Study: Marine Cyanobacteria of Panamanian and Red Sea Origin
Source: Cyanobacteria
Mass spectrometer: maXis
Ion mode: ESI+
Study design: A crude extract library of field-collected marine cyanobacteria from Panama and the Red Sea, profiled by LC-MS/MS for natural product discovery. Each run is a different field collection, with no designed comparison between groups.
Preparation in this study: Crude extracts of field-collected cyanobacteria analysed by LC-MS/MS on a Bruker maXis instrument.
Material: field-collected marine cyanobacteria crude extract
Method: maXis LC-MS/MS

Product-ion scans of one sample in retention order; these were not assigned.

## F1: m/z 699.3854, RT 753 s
146.116 [7]; 152.123 [5]; 219.092 [6]; 236.246 [4]; 264.269 [15]; 265.272 [7]; 343.199 [5]; 345.214 [5]; 399.382 [5]; 449.259 [6]
459.323 [5]; 488.285 [4]; 505.530 [5]; 520.502 [4]; 521.520 [5]; 530.444 [6]; 534.262 [7]; 535.269 [100]; 536.274 [30]; 536.833 [5]
589.553 [5]; 682.566 [8]; 683.570 [9]; 696.580 [4]; 697.523 [6]; 697.584 [5]; 699.390 [67]

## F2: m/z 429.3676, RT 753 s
133.103 [5]; 135.080 [8]; 144.089 [6]; 149.097 [6]; 163.118 [6]; 165.091 [73]; 166.094 [10]; 175.110 [12]; 177.090 [11]; 177.127 [6]
179.113 [8]; 187.106 [9]; 191.109 [9]; 203.125 [6]; 205.119 [11]; 247.171 [9]; 289.207 [5]; 299.238 [6]; 317.245 [6]; 359.291 [8]
411.354 [14]; 426.387 [7]; 427.301 [13]; 429.372 [100]

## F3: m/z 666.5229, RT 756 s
134.094 [8]; 146.119 [21]; 204.167 [5]; 219.098 [5]; 278.138 [6]; 283.156 [6]; 313.203 [5]; 334.205 [5]; 339.181 [5]; 370.220 [6]
380.202 [10]; 381.211 [5]; 390.184 [6]; 395.223 [7]; 541.315 [6]; 560.460 [9]; 630.655 [7]; 663.412 [5]; 663.457 [11]; 663.512 [6]
663.580 [5]; 664.413 [9]; 664.481 [19]; 664.537 [17]; 664.950 [5]; 666.527 [100]

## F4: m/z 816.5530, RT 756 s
146.116 [22]; 184.125 [15]; 215.075 [15]; 229.089 [16]; 249.108 [21]; 259.098 [40]; 260.093 [17]; 265.104 [20]; 283.117 [21]; 287.089 [16]
293.169 [23]; 295.109 [22]; 305.098 [45]; 313.270 [18]; 316.158 [23]; 323.112 [54]; 325.146 [25]; 344.157 [17]; 362.156 [20]; 380.177 [16]
445.257 [27]; 482.292 [17]; 541.337 [19]; 587.370 [16]; 644.425 [19]; 753.539 [19]; 756.534 [45]; 757.545 [16]; 759.506 [39]; 760.506 [19]
761.510 [26]; 764.550 [16]; 812.555 [17]; 813.562 [43]; 814.555 [59]; 816.562 [100]

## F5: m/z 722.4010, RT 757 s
105.069 [9]; 461.232 [5]; 462.236 [3]; 473.233 [5]; 500.244 [3]; 515.267 [14]; 516.271 [9]; 517.260 [31]; 518.263 [11]; 519.266 [5]
535.270 [69]; 536.273 [26]; 537.275 [3]; 620.339 [10]; 621.336 [6]; 638.349 [17]; 639.350 [13]; 640.351 [3]; 720.487 [3]; 722.405 [100]

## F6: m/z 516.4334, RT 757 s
52.033 [7]; 105.068 [8]; 131.086 [8]; 134.103 [8]; 149.137 [9]; 152.051 [5]; 208.132 [7]; 219.096 [5]; 238.142 [65]; 239.145 [33]
359.662 [10]; 374.738 [8]; 455.382 [5]; 513.419 [5]; 514.287 [5]; 514.394 [10]; 514.419 [6]; 516.437 [100]

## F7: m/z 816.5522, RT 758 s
125.141 [11]; 201.090 [14]; 203.102 [11]; 213.089 [13]; 239.234 [12]; 259.096 [24]; 261.112 [11]; 277.109 [21]; 283.119 [17]; 288.161 [17]
305.101 [20]; 306.170 [14]; 313.274 [35]; 323.113 [42]; 324.118 [21]; 342.128 [12]; 348.128 [12]; 349.305 [11]; 362.154 [13]; 379.183 [16]
390.237 [12]; 394.247 [13]; 395.223 [13]; 541.339 [15]; 588.459 [11]; 597.421 [16]; 644.420 [14]; 647.368 [11]; 699.491 [11]; 756.534 [13]
759.508 [23]; 812.637 [14]; 813.562 [19]; 814.545 [37]; 814.643 [17]; 816.563 [100]

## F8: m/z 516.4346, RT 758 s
134.095 [9]; 191.103 [4]; 218.182 [5]; 219.095 [4]; 238.142 [54]; 239.148 [14]; 240.157 [5]; 333.275 [4]; 367.703 [6]; 483.255 [4]
501.862 [5]; 514.255 [5]; 514.460 [4]; 514.515 [7]; 516.441 [100]

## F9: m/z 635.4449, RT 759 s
106.069 [4]; 145.062 [5]; 146.119 [8]; 171.114 [6]; 345.277 [6]; 353.225 [4]; 355.280 [4]; 357.223 [4]; 357.261 [5]; 357.294 [5]
377.274 [4]; 409.172 [4]; 411.189 [5]; 521.307 [6]; 522.312 [6]; 523.324 [13]; 525.332 [6]; 533.948 [6]; 535.269 [8]; 536.273 [4]
579.367 [4]; 615.518 [4]; 618.623 [4]; 619.332 [5]; 620.268 [4]; 632.444 [5]; 632.519 [6]; 633.277 [4]; 633.333 [4]; 633.433 [44]
635.449 [100]

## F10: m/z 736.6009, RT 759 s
121.103 [7]; 130.120 [7]; 200.136 [8]; 207.099 [9]; 235.093 [8]; 236.144 [11]; 279.085 [13]; 280.088 [10]; 292.255 [7]; 314.271 [6]
338.219 [6]; 452.380 [7]; 455.338 [7]; 466.404 [7]; 481.368 [7]; 500.390 [8]; 515.252 [7]; 542.859 [7]; 559.268 [23]; 560.273 [7]
561.336 [10]; 562.343 [7]; 619.296 [21]; 620.294 [7]; 621.368 [19]; 622.369 [11]; 623.368 [12]; 730.625 [7]; 732.574 [12]; 733.482 [79]
733.573 [20]; 733.840 [7]; 734.402 [7]; 734.494 [82]; 734.594 [29]; 736.607 [100]

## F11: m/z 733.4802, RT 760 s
140.928 [3]; 161.094 [4]; 177.089 [6]; 184.065 [3]; 193.086 [4]; 207.102 [5]; 208.110 [3]; 217.087 [8]; 233.082 [5]; 235.098 [4]
251.092 [5]; 261.076 [11]; 262.081 [5]; 269.105 [3]; 279.088 [14]; 280.084 [11]; 297.097 [4]; 298.100 [5]; 331.192 [5]; 404.318 [4]
449.211 [7]; 504.369 [4]; 505.285 [3]; 561.341 [8]; 562.341 [4]; 617.410 [6]; 621.364 [7]; 622.369 [4]; 673.463 [13]; 674.463 [7]
675.476 [7]; 730.521 [10]; 731.364 [3]; 731.421 [4]; 731.520 [6]; 733.487 [100]

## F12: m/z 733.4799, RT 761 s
189.089 [4]; 191.078 [4]; 207.109 [4]; 219.062 [6]; 219.095 [3]; 233.085 [5]; 251.093 [4]; 261.077 [5]; 279.088 [14]; 281.090 [4]
286.133 [3]; 297.100 [12]; 317.134 [3]; 330.230 [3]; 335.219 [4]; 366.682 [3]; 371.895 [3]; 425.347 [4]; 449.211 [4]; 505.281 [3]
556.384 [3]; 561.340 [10]; 562.334 [5]; 619.387 [4]; 621.362 [11]; 622.361 [3]; 623.394 [5]; 673.462 [14]; 674.473 [8]; 675.473 [4]
729.397 [3]; 729.518 [3]; 730.526 [5]; 730.607 [3]; 731.526 [9]; 733.487 [100]

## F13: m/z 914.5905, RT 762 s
133.100 [18]; 134.102 [20]; 286.182 [18]; 360.177 [27]; 381.184 [24]; 383.280 [22]; 400.187 [23]; 418.187 [24]; 503.239 [24]; 504.239 [27]
521.247 [35]; 535.269 [18]; 548.236 [23]; 552.272 [23]; 559.258 [23]; 565.245 [55]; 566.246 [25]; 579.257 [56]; 580.261 [53]; 581.270 [20]
591.269 [30]; 606.246 [31]; 607.262 [61]; 608.256 [24]; 633.320 [21]; 638.270 [22]; 639.280 [85]; 640.282 [44]; 799.566 [19]; 854.576 [22]
856.591 [18]; 858.554 [19]; 885.552 [36]; 910.519 [20]; 911.593 [27]; 914.594 [100]

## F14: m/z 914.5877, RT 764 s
321.143 [19]; 360.181 [16]; 378.187 [17]; 418.181 [19]; 480.257 [24]; 503.240 [21]; 504.250 [28]; 520.243 [16]; 521.251 [17]; 552.273 [68]
565.245 [60]; 579.259 [72]; 580.265 [54]; 581.260 [19]; 591.264 [26]; 606.238 [26]; 607.250 [72]; 608.255 [45]; 633.307 [22]; 637.294 [17]
639.283 [93]; 640.286 [23]; 742.442 [16]; 744.470 [17]; 799.560 [26]; 800.554 [16]; 854.564 [18]; 857.574 [19]; 858.549 [17]; 885.553 [36]
886.557 [19]; 887.568 [21]; 911.593 [19]; 911.617 [20]; 912.642 [26]; 914.591 [100]

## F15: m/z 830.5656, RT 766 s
162.098 [8]; 235.081 [9]; 260.167 [13]; 295.121 [10]; 302.174 [13]; 306.118 [14]; 306.170 [10]; 328.148 [9]; 334.165 [13]; 352.165 [14]
372.293 [12]; 374.162 [9]; 375.166 [8]; 413.292 [8]; 516.240 [11]; 533.246 [9]; 534.275 [20]; 535.268 [13]; 546.289 [8]; 547.272 [13]
550.334 [8]; 552.272 [9]; 564.274 [9]; 565.285 [19]; 566.273 [9]; 716.434 [9]; 718.444 [8]; 768.523 [16]; 769.550 [9]; 770.552 [12]
771.546 [9]; 827.509 [8]; 827.662 [9]; 828.475 [15]; 828.561 [100]; 830.570 [100]

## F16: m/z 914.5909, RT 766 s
360.186 [15]; 378.192 [9]; 445.254 [10]; 480.250 [11]; 503.243 [31]; 520.238 [13]; 521.253 [25]; 522.259 [14]; 551.258 [9]; 552.272 [22]
553.275 [10]; 559.280 [9]; 565.242 [61]; 566.246 [23]; 579.260 [69]; 580.260 [44]; 581.271 [12]; 591.256 [27]; 606.243 [19]; 607.250 [68]
608.257 [20]; 637.300 [17]; 639.277 [100]; 640.282 [40]; 799.549 [10]; 854.568 [11]; 855.604 [14]; 856.586 [20]; 857.560 [15]; 869.556 [9]
885.549 [43]; 886.554 [22]; 910.638 [10]; 911.606 [11]; 912.589 [12]; 914.601 [68]

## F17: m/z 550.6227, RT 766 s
110.106 [9]; 122.094 [11]; 134.090 [9]; 180.099 [13]; 188.049 [7]; 219.119 [6]; 223.173 [9]; 244.144 [8]; 250.255 [15]; 263.192 [11]
264.201 [15]; 278.282 [7]; 284.259 [9]; 298.346 [12]; 312.290 [8]; 313.179 [66]; 314.184 [10]; 391.324 [6]; 392.668 [10]; 419.323 [7]
480.283 [9]; 531.297 [6]; 534.293 [6]; 534.479 [8]; 534.569 [6]; 543.719 [9]; 548.423 [6]; 548.477 [10]; 550.627 [100]

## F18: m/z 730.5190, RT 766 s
105.070 [15]; 146.114 [19]; 153.058 [12]; 189.090 [11]; 193.085 [13]; 205.079 [12]; 207.101 [20]; 233.078 [43]; 234.089 [12]; 239.091 [25]
251.093 [30]; 256.131 [11]; 257.105 [15]; 261.074 [23]; 279.087 [66]; 280.092 [17]; 297.095 [34]; 305.173 [11]; 307.152 [13]; 353.156 [23]
361.236 [17]; 362.239 [11]; 417.299 [14]; 477.319 [16]; 540.345 [11]; 561.339 [19]; 595.409 [11]; 617.390 [11]; 673.466 [34]; 674.466 [17]
686.409 [11]; 727.511 [11]; 727.744 [12]; 727.924 [11]; 728.510 [32]; 730.521 [100]

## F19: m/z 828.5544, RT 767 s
249.110 [9]; 260.162 [9]; 277.103 [7]; 284.155 [9]; 288.158 [12]; 295.116 [11]; 305.157 [7]; 306.109 [13]; 328.157 [8]; 334.167 [25]
335.166 [9]; 336.172 [10]; 350.168 [8]; 374.162 [15]; 464.295 [8]; 535.284 [22]; 536.265 [10]; 544.285 [8]; 547.269 [18]; 547.477 [7]
552.277 [7]; 553.240 [9]; 564.270 [16]; 565.275 [11]; 567.292 [8]; 656.405 [9]; 717.432 [13]; 768.533 [21]; 768.599 [9]; 769.533 [13]
770.547 [22]; 772.519 [8]; 825.575 [10]; 826.577 [8]; 826.615 [10]; 828.559 [100]

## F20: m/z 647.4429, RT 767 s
135.080 [4]; 137.061 [4]; 149.056 [5]; 165.061 [4]; 175.042 [7]; 187.152 [4]; 193.051 [9]; 195.103 [4]; 211.058 [9]; 214.121 [4]
216.143 [4]; 217.114 [3]; 230.062 [4]; 264.270 [4]; 286.136 [8]; 292.221 [4]; 295.148 [4]; 322.175 [5]; 326.264 [4]; 363.173 [6]
373.196 [9]; 378.238 [7]; 414.235 [4]; 423.209 [8]; 460.205 [4]; 474.348 [5]; 535.316 [18]; 536.327 [7]; 537.331 [6]; 560.322 [5]
580.738 [4]; 587.431 [6]; 644.547 [4]; 645.269 [5]; 645.485 [11]; 647.449 [100]

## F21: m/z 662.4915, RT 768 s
125.094 [12]; 134.094 [9]; 171.107 [17]; 188.053 [17]; 215.087 [9]; 219.090 [10]; 247.090 [13]; 268.082 [12]; 364.315 [14]; 365.332 [10]
381.094 [12]; 383.166 [13]; 386.243 [10]; 387.173 [9]; 387.368 [9]; 420.323 [12]; 421.314 [20]; 438.262 [9]; 448.302 [15]; 532.275 [13]
534.262 [11]; 550.373 [9]; 561.303 [11]; 562.301 [18]; 563.301 [16]; 575.265 [12]; 593.279 [26]; 594.274 [10]; 629.592 [9]; 635.341 [16]
659.466 [33]; 659.572 [17]; 660.472 [33]; 660.520 [24]; 660.618 [9]; 662.492 [100]

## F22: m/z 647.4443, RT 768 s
145.098 [1]; 149.062 [2]; 163.072 [1]; 165.055 [2]; 165.135 [1]; 190.122 [1]; 211.057 [5]; 219.094 [1]; 229.070 [2]; 245.118 [1]
262.248 [1]; 286.142 [1]; 294.128 [2]; 304.154 [2]; 318.172 [2]; 335.210 [2]; 363.179 [2]; 364.182 [1]; 364.278 [2]; 405.188 [2]
406.196 [2]; 423.197 [6]; 424.209 [3]; 461.250 [2]; 462.260 [2]; 475.301 [4]; 535.323 [19]; 536.326 [5]; 537.352 [2]; 587.433 [2]
591.385 [3]; 592.394 [2]; 644.485 [3]; 644.595 [2]; 645.498 [3]; 647.449 [100]

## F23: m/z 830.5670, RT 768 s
249.112 [11]; 270.146 [6]; 277.109 [8]; 278.113 [10]; 287.146 [6]; 295.118 [19]; 296.126 [6]; 302.173 [8]; 306.103 [11]; 306.167 [8]
334.163 [15]; 352.180 [6]; 364.248 [5]; 374.161 [8]; 420.280 [7]; 535.264 [12]; 536.270 [6]; 547.272 [9]; 548.264 [9]; 553.278 [6]
564.265 [6]; 565.277 [6]; 656.419 [8]; 658.429 [10]; 713.481 [5]; 717.424 [5]; 718.465 [9]; 721.423 [5]; 723.507 [6]; 768.537 [9]
770.553 [12]; 771.555 [8]; 827.542 [10]; 827.599 [6]; 828.558 [80]; 830.574 [100]

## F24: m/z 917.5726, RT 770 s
332.185 [5]; 480.249 [11]; 481.253 [5]; 503.243 [13]; 504.250 [5]; 520.246 [7]; 521.253 [13]; 522.249 [5]; 531.238 [4]; 535.278 [5]
547.231 [7]; 552.272 [21]; 553.273 [7]; 565.244 [23]; 566.248 [13]; 567.248 [5]; 579.258 [48]; 580.265 [26]; 581.272 [10]; 591.256 [8]
592.264 [7]; 606.249 [15]; 607.254 [30]; 608.260 [17]; 639.278 [38]; 640.284 [18]; 641.285 [10]; 643.239 [5]; 799.554 [5]; 800.553 [6]
857.575 [5]; 885.550 [18]; 886.554 [15]; 914.594 [7]; 915.605 [7]; 917.579 [100]

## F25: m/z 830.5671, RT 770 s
231.102 [6]; 270.151 [9]; 277.105 [5]; 295.116 [16]; 296.126 [6]; 298.147 [5]; 302.173 [5]; 306.170 [10]; 307.175 [6]; 308.167 [6]
334.168 [6]; 335.162 [5]; 352.176 [8]; 374.155 [5]; 463.309 [5]; 485.274 [6]; 510.299 [6]; 520.911 [5]; 534.257 [5]; 547.273 [7]
548.279 [5]; 598.405 [5]; 599.419 [5]; 658.430 [12]; 716.431 [7]; 718.441 [5]; 719.465 [9]; 768.537 [6]; 769.547 [5]; 770.551 [12]
771.558 [11]; 772.549 [5]; 827.512 [6]; 827.627 [7]; 828.556 [48]; 830.572 [100]

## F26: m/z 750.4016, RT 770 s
693.348 [5]; 709.380 [100]; 710.386 [45]; 711.382 [49]; 712.381 [14]; 713.384 [6]; 747.502 [10]; 748.500 [6]

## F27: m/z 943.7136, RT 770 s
146.118 [5]; 314.161 [5]; 517.269 [7]; 528.254 [10]; 535.268 [9]; 610.540 [5]; 621.393 [7]; 623.284 [11]; 624.267 [6]; 634.419 [6]
647.433 [6]; 831.594 [11]; 832.611 [11]; 865.612 [6]; 939.576 [5]; 940.614 [9]; 940.759 [8]; 941.506 [5]; 941.596 [5]; 941.685 [5]
943.722 [100]

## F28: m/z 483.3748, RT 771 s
205.085 [40]; 206.086 [7]; 227.141 [7]; 480.559 [8]; 481.254 [11]; 481.412 [7]; 481.507 [6]; 483.381 [100]

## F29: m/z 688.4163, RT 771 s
154.161 [5]; 203.158 [4]; 447.208 [4]; 461.235 [7]; 473.232 [15]; 474.230 [7]; 499.243 [8]; 501.260 [5]; 507.267 [5]; 515.271 [14]
516.278 [22]; 517.262 [37]; 518.268 [19]; 535.272 [100]; 536.274 [32]; 537.281 [9]; 576.366 [4]; 586.351 [17]; 587.360 [11]; 604.365 [30]
605.367 [21]; 685.365 [7]; 685.581 [4]; 686.466 [6]

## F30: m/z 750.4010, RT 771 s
251.090 [7]; 709.382 [100]; 710.384 [48]; 711.382 [56]; 712.385 [16]; 713.388 [4]; 747.503 [20]; 748.509 [12]
